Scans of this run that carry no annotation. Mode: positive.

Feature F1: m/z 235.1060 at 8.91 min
111.053 18 | 151.039 46 | 152.042 2 | 235.105 100

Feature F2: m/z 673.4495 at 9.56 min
99.932 2 | 104.107 3 | 107.143 2 | 184.073 13 | 185.172 2 | 196.232 2 | 203.108 2 | 253.245 2 | 265.289 2 | 329.823 2 | 392.442 2 | 420.336 2 | 427.106 2 | 673.450 100

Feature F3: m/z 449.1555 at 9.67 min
81.069 3 | 109.100 3 | 145.101 3 | 147.116 3 | 173.131 3 | 257.061 3 | 365.086 3 | 383.094 5 | 403.122 19 | 408.126 10 | 421.133 75 | 426.138 100 | 444.149 76 | 445.168 3

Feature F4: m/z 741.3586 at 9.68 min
124.862 3 | 184.072 14 | 195.003 14 | 203.107 3 | 325.347 3 | 347.166 3 | 349.183 5 | 393.209 5 | 413.172 6 | 445.276 7 | 659.431 100 | 661.433 8 | 703.458 22 | 705.458 6

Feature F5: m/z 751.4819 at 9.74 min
84.981 11 | 136.047 6 | 150.136 7 | 184.073 33 | 251.163 14 | 300.347 6 | 357.141 14 | 434.014 6 | 525.330 6 | 529.550 7 | 594.667 7 | 681.765 7 | 715.334 7 | 751.485 100

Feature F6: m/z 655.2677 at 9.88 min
455.163 7 | 513.369 2 | 527.353 100 | 539.357 3 | 575.410 16

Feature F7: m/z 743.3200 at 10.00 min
133.085 5 | 139.014 11 | 184.073 100 | 195.001 14 | 201.033 8 | 241.215 11 | 255.773 5 | 305.154 10 | 415.058 22 | 543.210 11 | 602.517 5 | 615.406 82 | 623.033 5 | 663.465 23

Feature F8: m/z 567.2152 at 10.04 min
184.072 2 | 241.216 5 | 255.231 2 | 323.086 2 | 367.112 15 | 439.301 100 | 443.332 2 | 487.358 25 | 549.310 2

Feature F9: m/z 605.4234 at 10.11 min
133.101 2 | 173.861 2 | 184.073 2 | 257.117 1 | 271.915 1 | 275.109 4 | 339.253 1 | 361.683 1 | 368.754 1 | 414.055 1 | 433.252 2 | 467.377 1 | 484.577 1 | 605.424 100

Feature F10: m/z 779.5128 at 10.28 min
135.100 3 | 159.119 3 | 184.073 84 | 185.076 11 | 237.067 3 | 272.982 3 | 443.327 3 | 489.242 7 | 505.237 6 | 515.256 5 | 609.253 5 | 613.968 3 | 704.001 3 | 779.517 100

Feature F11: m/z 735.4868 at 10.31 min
137.951 6 | 139.930 6 | 184.072 28 | 211.067 7 | 221.151 6 | 240.256 6 | 282.724 6 | 347.721 6 | 397.395 7 | 414.212 7 | 509.341 7 | 585.560 6 | 659.517 6 | 735.489 100

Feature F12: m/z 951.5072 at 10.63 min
97.027 4 | 133.101 4 | 184.072 5 | 199.057 4 | 243.082 8 | 331.225 4 | 347.093 27 | 405.135 75 | 515.259 63 | 516.262 4 | 677.311 100 | 678.315 9 | 789.450 9 | 951.499 52

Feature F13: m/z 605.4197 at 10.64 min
93.069 80 | 95.085 83 | 107.084 75 | 109.100 77 | 119.084 71 | 131.084 75 | 133.100 100 | 147.116 86 | 159.116 95 | 161.131 89 | 171.115 79 | 215.177 76 | 239.177 68 | 257.188 88

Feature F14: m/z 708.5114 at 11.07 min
227.200 9 | 439.200 8 | 495.264 97 | 497.271 3 | 551.326 100 | 553.332 4 | 607.389 32 | 663.452 4

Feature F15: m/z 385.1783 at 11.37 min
384.136 1 | 384.328 1 | 385.142 14 | 385.179 100 | 385.291 23

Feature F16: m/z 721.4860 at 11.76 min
69.044 6 | 119.084 7 | 144.853 5 | 283.224 7 | 285.240 5 | 367.865 5 | 397.272 29 | 467.260 43 | 469.276 33 | 493.273 21 | 495.287 20 | 533.369 4 | 666.141 4 | 721.485 100

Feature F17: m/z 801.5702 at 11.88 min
601.385 1 | 801.566 100

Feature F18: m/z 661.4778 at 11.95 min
52.951 2 | 61.956 1 | 195.099 3 | 197.021 1 | 198.894 1 | 213.229 1 | 398.686 2 | 405.224 5 | 421.265 34 | 435.281 14 | 479.273 4 | 489.353 8 | 548.441 2 | 661.472 100

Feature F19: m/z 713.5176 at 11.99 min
513.334 1 | 713.514 100

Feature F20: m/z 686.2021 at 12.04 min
91.057 48 | 167.055 32 | 225.042 28 | 239.094 47 | 240.095 14 | 241.091 16 | 299.061 22 | 301.058 15 | 355.069 27 | 356.069 16 | 357.067 31 | 359.027 85 | 360.028 53 | 361.025 100

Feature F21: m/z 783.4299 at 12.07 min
270.985 10 | 273.179 9 | 288.996 2 | 329.026 5 | 555.219 100 | 555.326 3 | 556.222 22 | 783.426 43

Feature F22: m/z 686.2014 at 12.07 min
91.057 44 | 167.055 33 | 225.042 30 | 239.094 48 | 241.090 20 | 299.061 23 | 301.058 15 | 355.069 23 | 356.067 12 | 357.066 31 | 359.027 89 | 360.027 47 | 361.024 100 | 431.084 12

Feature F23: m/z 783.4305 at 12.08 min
270.985 11 | 273.179 9 | 288.996 2 | 329.026 6 | 555.219 100 | 556.222 24 | 783.426 47

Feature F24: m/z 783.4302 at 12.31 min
270.985 11 | 273.179 9 | 329.026 5 | 555.219 100 | 556.222 22 | 783.426 46

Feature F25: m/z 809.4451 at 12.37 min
185.024 3 | 230.994 3 | 270.984 18 | 273.179 7 | 288.996 4 | 299.194 11 | 329.026 10 | 555.219 100 | 556.219 5 | 581.234 61 | 582.236 4 | 583.431 5 | 588.147 3 | 809.442 80

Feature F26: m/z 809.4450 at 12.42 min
82.954 2 | 120.966 2 | 179.075 2 | 198.973 3 | 258.273 2 | 270.984 14 | 273.179 7 | 299.194 10 | 329.026 9 | 555.218 100 | 581.234 62 | 583.251 2 | 632.061 2 | 809.440 80

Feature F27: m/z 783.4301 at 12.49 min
270.984 10 | 273.179 9 | 329.026 4 | 555.218 100 | 556.221 12 | 783.426 46

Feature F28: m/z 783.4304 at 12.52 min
270.985 10 | 273.179 8 | 288.997 2 | 329.026 5 | 555.218 100 | 556.222 10 | 783.425 52

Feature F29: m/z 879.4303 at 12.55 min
270.985 19 | 288.996 3 | 321.179 21 | 329.026 12 | 355.225 3 | 501.282 4 | 577.194 2 | 603.218 100 | 604.221 11 | 879.426 33

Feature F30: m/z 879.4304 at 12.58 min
270.985 18 | 288.994 4 | 321.179 20 | 329.025 12 | 355.218 2 | 501.278 2 | 577.203 12 | 603.218 100 | 604.219 6 | 629.235 5 | 879.425 38

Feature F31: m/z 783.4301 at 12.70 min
198.974 3 | 230.991 2 | 270.984 9 | 273.179 9 | 285.242 2 | 288.996 2 | 311.257 2 | 329.026 5 | 453.275 2 | 555.218 100 | 556.220 3

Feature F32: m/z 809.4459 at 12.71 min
249.003 3 | 270.985 21 | 273.180 10 | 299.193 11 | 329.027 12 | 335.899 2 | 555.219 100 | 556.219 3 | 581.235 77 | 582.236 3 | 583.422 3 | 622.766 2 | 722.595 2 | 809.441 72

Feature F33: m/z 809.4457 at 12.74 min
195.797 2 | 198.973 3 | 270.985 20 | 273.179 9 | 288.994 5 | 299.194 13 | 319.380 2 | 329.026 14 | 340.232 2 | 555.218 100 | 581.234 85 | 582.231 3 | 762.928 2 | 809.441 72

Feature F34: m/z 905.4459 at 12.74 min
270.985 19 | 288.996 6 | 321.178 13 | 323.041 3 | 329.026 15 | 347.194 20 | 454.752 3 | 498.675 3 | 552.571 3 | 603.218 100 | 629.233 60 | 662.919 3 | 726.913 3 | 905.439 58

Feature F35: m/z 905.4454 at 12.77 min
151.041 3 | 223.010 3 | 270.984 34 | 288.996 7 | 321.178 16 | 327.185 3 | 329.026 23 | 347.196 19 | 464.927 3 | 603.218 100 | 629.234 52 | 685.530 3 | 712.610 3 | 905.443 51

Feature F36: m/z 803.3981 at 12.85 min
230.993 3 | 270.984 26 | 273.179 11 | 288.996 6 | 293.149 11 | 307.225 3 | 329.027 13 | 473.250 4 | 527.181 5 | 555.218 100 | 556.218 4 | 575.187 97 | 681.987 3 | 803.394 82

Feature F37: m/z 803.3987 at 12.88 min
115.925 3 | 127.122 3 | 270.984 23 | 273.178 9 | 288.995 3 | 293.147 10 | 306.189 2 | 329.027 13 | 453.283 4 | 527.184 2 | 555.218 100 | 575.187 95 | 577.440 3 | 803.394 84

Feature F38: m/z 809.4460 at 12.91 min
112.840 3 | 198.973 6 | 200.213 3 | 270.986 17 | 273.180 10 | 292.220 3 | 299.193 11 | 329.028 8 | 453.279 3 | 517.489 3 | 555.218 91 | 581.234 91 | 583.423 3 | 809.439 100

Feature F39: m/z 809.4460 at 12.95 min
157.146 3 | 158.836 3 | 198.974 4 | 270.986 20 | 273.179 10 | 299.196 12 | 302.995 3 | 329.026 10 | 555.219 100 | 568.226 3 | 581.234 81 | 581.416 3 | 607.216 3 | 809.440 91

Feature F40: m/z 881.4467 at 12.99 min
230.994 3 | 270.985 29 | 288.996 5 | 321.179 15 | 323.039 2 | 323.194 18 | 329.027 20 | 501.277 2 | 603.219 100 | 604.221 16 | 605.234 71 | 606.238 9 | 881.441 60

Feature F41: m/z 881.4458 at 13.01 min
270.985 33 | 288.996 5 | 321.179 17 | 322.181 3 | 323.195 20 | 324.197 2 | 329.027 17 | 357.238 3 | 603.219 100 | 603.353 3 | 604.223 27 | 605.235 73 | 606.238 18 | 881.442 62

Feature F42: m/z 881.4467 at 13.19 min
270.985 27 | 288.996 5 | 321.178 15 | 323.195 18 | 329.026 17 | 355.223 2 | 501.281 3 | 579.213 8 | 603.219 100 | 604.219 10 | 605.234 78 | 606.237 8 | 676.767 2 | 881.443 76

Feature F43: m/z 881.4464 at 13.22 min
221.270 2 | 270.985 31 | 288.995 5 | 321.177 11 | 323.195 16 | 329.025 19 | 503.286 3 | 579.211 6 | 582.998 2 | 603.218 100 | 604.214 6 | 605.234 67 | 606.227 4 | 881.441 68

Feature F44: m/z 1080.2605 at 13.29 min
87.948 7 | 90.887 7 | 152.023 6 | 169.040 6 | 212.017 6 | 318.012 7 | 339.360 8 | 347.090 7 | 355.287 6 | 569.687 7 | 575.032 7 | 626.856 9 | 933.634 6 | 1080.257 100

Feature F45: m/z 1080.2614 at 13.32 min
63.924 6 | 81.894 6 | 143.968 6 | 182.837 6 | 261.757 6 | 278.971 6 | 341.874 6 | 368.973 6 | 387.889 6 | 464.728 6 | 591.581 6 | 596.749 6 | 963.610 6 | 1080.257 100

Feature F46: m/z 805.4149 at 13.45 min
101.070 4 | 125.877 3 | 270.985 23 | 273.109 4 | 273.180 15 | 288.994 3 | 295.161 12 | 329.026 12 | 555.219 97 | 556.214 3 | 577.203 100 | 651.151 3 | 764.672 2 | 805.411 96

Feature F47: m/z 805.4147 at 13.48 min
60.089 3 | 97.097 4 | 101.070 5 | 132.977 3 | 182.832 3 | 267.134 3 | 270.985 22 | 273.177 11 | 288.996 8 | 295.163 9 | 329.025 13 | 555.218 100 | 577.203 94 | 805.410 82

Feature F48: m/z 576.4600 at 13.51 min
70.030 5 | 88.969 4 | 147.892 4 | 182.891 4 | 197.225 4 | 323.952 4 | 334.239 25 | 348.250 34 | 352.251 11 | 364.777 6 | 504.656 4 | 510.060 4 | 563.951 4 | 576.453 100

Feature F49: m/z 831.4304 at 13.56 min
239.094 2 | 270.985 21 | 273.179 8 | 288.994 3 | 299.060 3 | 321.179 11 | 329.026 10 | 355.067 5 | 555.218 100 | 556.222 18 | 603.218 55 | 604.223 12 | 831.425 65

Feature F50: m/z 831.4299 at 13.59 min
167.055 4 | 239.094 8 | 270.985 23 | 273.179 10 | 299.061 11 | 321.179 13 | 329.026 11 | 355.069 12 | 359.027 5 | 555.219 100 | 556.222 24 | 603.218 56 | 604.221 16 | 831.426 67

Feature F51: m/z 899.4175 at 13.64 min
202.171 3 | 231.126 3 | 232.946 3 | 270.984 9 | 321.176 6 | 343.675 3 | 345.020 7 | 510.004 3 | 522.632 3 | 555.219 56 | 563.816 4 | 603.218 44 | 624.173 4 | 831.426 100

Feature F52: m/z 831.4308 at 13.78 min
270.985 22 | 273.180 10 | 274.183 2 | 288.996 4 | 321.179 13 | 322.183 3 | 329.027 10 | 555.219 100 | 556.223 24 | 557.223 2 | 603.219 62 | 604.223 20 | 831.428 66

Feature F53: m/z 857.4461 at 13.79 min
270.985 15 | 273.180 5 | 329.027 9 | 347.194 11 | 555.219 100 | 581.236 7 | 603.225 7 | 629.235 16 | 857.443 41

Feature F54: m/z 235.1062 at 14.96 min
111.053 17 | 115.036 4 | 151.038 47 | 175.076 3 | 175.112 3 | 179.107 3 | 188.960 4 | 189.091 3 | 189.127 4 | 206.970 3 | 207.053 3 | 217.085 4 | 217.121 5 | 235.106 100

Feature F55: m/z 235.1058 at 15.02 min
111.053 17 | 147.079 2 | 151.039 46 | 175.075 3 | 175.110 2 | 179.106 2 | 189.090 3 | 189.126 3 | 193.086 1 | 193.121 2 | 207.101 2 | 217.083 3 | 217.122 4 | 235.105 100

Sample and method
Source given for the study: environmental samples
Mass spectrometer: LTQ Orbitrap Elite
Method: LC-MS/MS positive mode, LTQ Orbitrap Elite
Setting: pier ocean water
Site: Imperial Beach
Latitude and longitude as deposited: 32.58 N, 117.14 W
Material: seawater or river water
Extract: PPL solid-phase extraction
Dataset: IB2020 Ocean-Air transport Non-targted MS/MS pos mode (partial)
Keywords: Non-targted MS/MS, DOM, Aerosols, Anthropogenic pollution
